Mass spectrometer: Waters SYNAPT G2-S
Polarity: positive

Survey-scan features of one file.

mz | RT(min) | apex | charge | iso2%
351.097 | 17.87 | 1.8e2 | - | -
660.950 | 17.87 | 1.7e2 | - | -
260.956 | 17.87 | 1.5e2 | - | -
800.252 | 17.87 | 1.3e2 | - | -
141.005 | 17.87 | 1.2e2 | - | -
284.997 | 17.89 | 3.1e2 | - | -
430.241 | 17.89 | 1.9e2 | - | -
371.014 | 17.89 | 1.5e2 | - | -
540.987 | 17.90 | 2.9e2 | - | -
467.016 | 17.90 | 2.1e2 | - | -
409.000 | 17.90 | 2.1e2 | - | -
760.203 | 17.90 | 1.9e2 | - | -
281.051 | 17.90 | 1.9e2 | - | -
146.165 | 17.90 | 1.8e2 | - | -
437.943 | 17.90 | 1.6e2 | - | -
342.979 | 17.90 | 1.5e2 | - | -
694.181 | 17.90 | 1.4e2 | - | -
706.131 | 17.90 | 1.4e2 | - | -
202.066 | 17.90 | 1.2e2 | - | -
240.002 | 17.92 | 2.9e2 | - | -
502.966 | 17.92 | 2.5e2 | - | -
310.011 | 17.92 | 2.4e2 | - | -
781.155 | 17.92 | 2.1e2 | - | -
359.239 | 17.92 | 1.9e2 | - | -
782.138 | 17.92 | 1.6e2 | - | -
564.975 | 17.92 | 1.6e2 | - | -
548.998 | 17.92 | 1.4e2 | - | -
285.010 | 17.92 | 1.4e2 | - | -
437.208 | 17.92 | 1.4e2 | - | -
265.004 | 17.92 | 1.3e2 | - | -
124.087 | 17.94 | 4.0e2 | - | -
429.238 | 17.94 | 3.8e2 | - | -
647.941 | 17.94 | 2.3e2 | - | -
467.994 | 17.94 | 1.8e2 | - | -
406.954 | 17.94 | 1.8e2 | - | -
324.990 | 17.96 | 4.1e2 | - | -
799.247 | 17.96 | 3.8e2 | - | -
133.064 | 17.96 | 3.3e2 | - | -
527.009 | 17.96 | 2.9e2 | - | -
693.176 | 17.96 | 2.8e2 | - | -
